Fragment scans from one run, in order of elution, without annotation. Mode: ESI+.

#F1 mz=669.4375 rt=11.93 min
strong (>30%): 669.4380
medium (5-30%): 117.0953 200.0654 226.9544 233.8961 283.2665 311.2957 328.9498 338.8005 341.1904 417.2400 420.2217 437.1330 474.3953 475.3137 507.2454 508.3832 571.0404 586.4391 598.8472 667.4526 667.5559

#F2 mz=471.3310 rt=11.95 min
strong (>30%): 471.3287
medium (5-30%): 135.0061 149.0312 161.0135 175.1465 190.9933 199.1305 203.0319 203.0659 216.9202 242.2793 268.1732 269.0137 287.1073 287.1780 301.1630 319.1207 340.9597 345.1313 413.2304 429.3137 469.3945

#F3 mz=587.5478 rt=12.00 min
strong (>30%): 587.5466
medium (5-30%): 109.0764 163.0023 170.0799 176.0634 202.9866 207.8845 218.9300 273.2002 282.2674 314.9583 324.2873 330.8606 362.1919 364.2043 373.1703 403.2875 474.3149 475.3172 531.3928 584.6461 585.5632

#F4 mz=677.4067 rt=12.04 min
strong (>30%): 677.4078
medium (5-30%): 107.0860 165.1026 176.0678 188.1111 226.9649 249.1247 317.0002 326.1617 399.2231 415.3460 435.2691 437.0169 510.5508 524.5821 525.5670 619.3941 624.6048 639.4274 666.4496 675.4382 675.5124

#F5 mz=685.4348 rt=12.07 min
strong (>30%): 685.4326
medium (5-30%): 127.1480 135.1191 157.1207 164.0092 177.1091 183.2058 226.9468 239.8960 269.0003 275.1549 298.0137 310.9047 409.8784 473.4260 481.3047 497.2733 497.3592 498.2710 534.3540 545.4953 645.3472

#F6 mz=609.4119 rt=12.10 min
strong (>30%): 609.4146
medium (5-30%): 101.0734 117.0996 135.0083 176.0683 200.1189 216.0979 252.8693 269.9891 292.0491 299.1168 336.9808 369.1788 371.1868 416.9802 504.9915 533.3297 565.5811 566.5601 566.8441 570.9739 606.4057

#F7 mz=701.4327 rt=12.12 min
strong (>30%): 645.3724 701.4317
medium (5-30%): 158.9606 176.0660 185.1359 216.9225 226.9467 239.1459 243.1683 281.1297 298.6741 335.2540 407.7571 440.3319 465.3603 572.9720 597.3853 616.5932 639.3180 653.3270 698.4547 698.9511

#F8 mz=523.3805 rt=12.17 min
strong (>30%): 523.3763
medium (5-30%): 80.9473 135.0041 162.0522 186.9059 226.9387 239.1462 250.9992 256.2608 288.9432 374.0355 381.3361 382.3394 388.7838 395.2822 413.2636 437.3676 463.0097 463.3879 465.9745 481.2935 521.4850

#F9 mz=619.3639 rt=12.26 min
strong (>30%): 619.3677
medium (5-30%): 117.0909 132.9877 133.0978 135.0027 159.8775 159.9680 176.0629 176.9767 218.0455 256.9029 264.9400 273.1765 288.9521 367.9382 380.7456 455.3232 573.3578 616.5516 616.5837 617.3931 617.4631

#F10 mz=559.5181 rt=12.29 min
strong (>30%): 559.5176
medium (5-30%): 82.9481 90.9746 111.0762 134.9988 151.1082 162.0541 162.9943 176.0392 177.0720 216.9192 226.9506 230.9865 243.8471 262.9152 312.2996 397.3662 403.3525 407.2425 414.4388 437.2037 466.3074

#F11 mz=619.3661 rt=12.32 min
strong (>30%): 619.3674
medium (5-30%): 58.8951 82.9463 134.9991 158.9635 176.0605 226.9620 270.0384 275.1288 276.9189 341.2165 371.7389 385.1655 529.4855 545.8163 573.3582 595.3989 616.3852 617.4136 617.4525 617.5060 617.6032

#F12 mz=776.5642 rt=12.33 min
strong (>30%): 776.5655
medium (5-30%): 90.9823 101.0675 117.0890 226.9510 233.2006 249.1029 272.1921 281.0960 284.1070 293.1341 304.9904 311.0120 336.9921 352.8987 353.1505 437.2416 523.2691 585.4581 640.4084 663.4512 733.0736

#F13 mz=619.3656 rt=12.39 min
strong (>30%): 616.5854 619.3699
medium (5-30%): 120.0002 120.9428 162.0191 176.0640 176.9773 181.9482 218.9218 244.8514 252.8826 287.0907 336.9890 350.2432 365.0167 509.4520 515.3197 573.3843 574.3673 616.5436 617.4625 617.6255

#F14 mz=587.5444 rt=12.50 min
strong (>30%): 587.5433
medium (5-30%): 132.0995 135.0023 146.0702 148.9311 163.0548 175.0361 176.0639 215.0029 216.9156 226.9510 228.9149 247.1230 294.0288 315.0238 342.9138 386.1908 387.1406 454.9489 460.9984 524.2316 534.1963

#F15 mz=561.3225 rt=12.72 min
strong (>30%): 310.3034 515.3175 559.3792 559.5131 561.3243
medium (5-30%): 90.0648 134.9935 136.0077 154.0102 158.9633 219.1768 219.9781 226.9536 269.0487 293.1673 328.8555 360.1888 438.8839 448.1737 459.1185 516.3129 549.7742

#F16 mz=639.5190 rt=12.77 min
strong (>30%): 639.5186
medium (5-30%): 221.1419 249.0998 283.2591 359.2360 403.6837 409.2795 487.3207 494.3409 495.4376 513.1912 532.2475 569.4039 594.4099 597.4478 599.4855 635.5731 637.3987 637.5395
weak (<5%): 227.1118

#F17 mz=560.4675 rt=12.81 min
strong (>30%): 135.8754 169.1832 216.1118 264.2021 334.1539 345.1813 363.2090 459.1902 515.3177 515.3889 516.3174 558.3080 558.4105
medium (5-30%): 284.7227 414.8868 512.8828 513.4682 516.5422 517.2409 530.3802 557.4301 558.4725

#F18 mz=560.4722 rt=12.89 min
strong (>30%): 128.9276 135.0039 334.7920 340.9967 360.0658 371.2451 422.7899 457.2821 457.3374 463.1887 515.3236 516.3219 516.4167 531.0656 539.8007 541.3537 557.4509
medium (5-30%): 400.7506

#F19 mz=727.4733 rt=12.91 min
strong (>30%): 685.4367 686.4413
medium (5-30%): 117.0913 195.0007 200.1222 226.9534 287.1798 352.9457 398.7159 553.4044 659.5207 685.5411 686.0119 687.4449 688.4419 727.4656
weak (<5%): 203.1341 232.9947 315.2761 331.1972 387.2523 597.0649

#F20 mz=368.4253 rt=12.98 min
strong (>30%): 324.3258 368.4235
medium (5-30%): 90.9748 99.1166 99.9098 107.9684 137.9462 142.0529 163.0023 176.0617 183.2034 189.1079 206.0027 256.0154 271.2159 284.7510 311.1806 324.0724 325.3272 326.3273

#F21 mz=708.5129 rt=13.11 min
strong (>30%): 495.2661 551.3293 552.3329 607.3925 608.3936 663.4561 664.4577
medium (5-30%): 439.1999 496.2692 553.3423 607.4873 608.4587 609.3956 665.4575 708.5084
weak (<5%): 551.3934 607.6332 608.4790 610.3852 663.5900 669.4623 705.4365

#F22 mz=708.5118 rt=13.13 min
strong (>30%): 495.2649 551.3282 607.3923 608.3929 663.4531
medium (5-30%): 439.2013 440.2029 496.2703 497.2714 552.3306 553.3313 609.4005 664.4604 665.4670
weak (<5%): 120.9667 145.0730 278.9836 481.0262 524.4714 552.4474 593.4844 708.5093

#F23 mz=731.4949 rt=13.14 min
strong (>30%): 686.4376 687.4409
medium (5-30%): 226.9514 523.4647 686.2928 688.4467
weak (<5%): 83.0912 95.0854 143.8687 174.9490 204.1777 207.9883 227.9514 403.7003 449.8262 528.4431 549.4883 601.9946 615.7536 684.3248 687.5441 712.2115

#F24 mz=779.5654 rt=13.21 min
strong (>30%): 779.5641
medium (5-30%): 90.9768 158.9593 207.9984 217.8349 226.9495 352.8933 369.8737 376.9356 388.8624 439.8566 474.3446 475.3193 497.3083 497.3544 523.3345 545.3806 668.4848 691.4286 708.4708 710.4626 771.4946

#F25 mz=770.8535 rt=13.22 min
strong (>30%): 158.9649 226.9526
medium (5-30%): 71.0752 90.9795 110.0794 152.1490 167.9736 176.0819 183.8364 271.9925 294.9359 339.2904 362.9248 420.8017 430.9188 446.7921 498.9087 503.1628 523.4472 610.9494 704.4933 744.4700

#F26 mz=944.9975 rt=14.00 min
strong (>30%): 356.0960 432.9077 541.3335 542.5321 560.2416 598.0444 615.4270 632.0186 632.2835 642.7537 656.3773 687.3222 698.5309 716.2479 731.8456 732.7064 742.8846 750.8326 774.1613 837.3834 943.2136 945.0006

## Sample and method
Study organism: Homo sapiens
Mass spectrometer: maXis
Preparation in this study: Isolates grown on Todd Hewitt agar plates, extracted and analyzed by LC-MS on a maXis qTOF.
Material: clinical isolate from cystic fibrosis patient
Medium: Todd Hewitt agar
Data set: CF Strains Todd Hewitt Agar
Keywords: Cystic fibrosis, bacterial isolates
